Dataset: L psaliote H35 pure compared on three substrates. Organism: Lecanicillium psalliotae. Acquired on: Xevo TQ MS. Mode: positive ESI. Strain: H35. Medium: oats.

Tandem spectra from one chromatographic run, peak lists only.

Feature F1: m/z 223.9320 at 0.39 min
[97.969,42.2%] / [138.966,21.1%] / [139.026,26.5%] / [141.960,25.2%] / [141.970,13.2%] / [142.906,20.0%] / [157.037,16.0%] / [165.054,11.5%] / [185.030,100.0%] / [187.012,13.7%]

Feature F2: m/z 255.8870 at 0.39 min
[174.965,100.0%] / [176.930,18.7%] / [176.970,16.9%] / [195.087,18.1%] / [199.961,47.2%] / [200.961,38.6%] / [200.972,27.4%] / [216.990,18.3%] / [218.981,17.6%] / [241.099,44.4%]

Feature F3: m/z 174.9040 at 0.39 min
[72.988,13.6%] / [88.982,10.5%] / [96.974,6.1%] / [97.008,11.8%] / [106.993,61.2%] / [116.977,100.0%] / [119.085,4.2%] / [130.001,8.0%] / [142.997,5.3%] / [158.003,38.9%]

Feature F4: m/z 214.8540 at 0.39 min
[141.001,12.7%] / [156.948,32.0%] / [156.958,82.8%] / [158.958,29.3%] / [171.033,13.4%] / [174.958,68.8%] / [174.970,100.0%] / [175.142,25.3%] / [175.968,38.4%] / [176.968,24.0%]

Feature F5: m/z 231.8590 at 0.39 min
[146.976,35.7%] / [148.994,29.4%] / [156.958,55.7%] / [174.964,100.0%] / [189.036,23.1%] / [190.994,27.5%] / [191.984,21.4%] / [192.974,23.6%] / [194.955,38.0%] / [213.062,22.8%]

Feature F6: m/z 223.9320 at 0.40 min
[85.016,12.5%] / [97.969,100.0%] / [113.966,12.5%] / [120.955,26.1%] / [137.963,27.8%] / [141.957,51.0%] / [142.913,28.3%] / [142.957,15.7%] / [178.002,15.1%] / [185.030,97.7%]

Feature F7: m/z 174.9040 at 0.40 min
[60.989,7.1%] / [72.990,11.7%] / [78.998,11.8%] / [96.960,5.2%] / [106.994,53.9%] / [116.976,100.0%] / [130.011,7.4%] / [137.987,5.5%] / [149.144,5.4%] / [158.005,35.1%]

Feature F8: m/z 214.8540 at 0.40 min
[128.968,11.2%] / [131.928,16.6%] / [147.079,25.8%] / [156.957,20.6%] / [174.966,100.0%] / [175.976,8.5%] / [176.962,23.5%] / [177.941,9.9%] / [192.981,27.8%] / [206.137,9.7%]

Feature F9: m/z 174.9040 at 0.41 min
[60.987,7.2%] / [72.987,8.5%] / [78.996,11.5%] / [93.974,3.8%] / [96.938,3.6%] / [106.994,28.8%] / [116.977,100.0%] / [117.981,14.1%] / [156.911,6.8%] / [158.001,43.1%]

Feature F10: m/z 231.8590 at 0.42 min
[126.943,22.2%] / [129.980,44.9%] / [138.970,21.5%] / [145.094,24.0%] / [159.014,24.0%] / [159.111,26.9%] / [175.920,61.7%] / [189.934,22.8%] / [191.069,62.3%] / [194.960,100.0%]

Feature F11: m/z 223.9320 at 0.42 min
[93.069,10.7%] / [97.948,13.8%] / [97.971,100.0%] / [141.959,69.3%] / [142.911,34.3%] / [160.911,11.8%] / [165.056,11.6%] / [178.966,13.5%] / [183.937,32.2%] / [207.027,14.6%]

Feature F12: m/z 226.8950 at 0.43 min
[50.014,18.5%] / [51.584,15.8%] / [55.551,19.8%] / [90.976,100.0%] / [106.358,24.0%] / [113.772,18.5%]
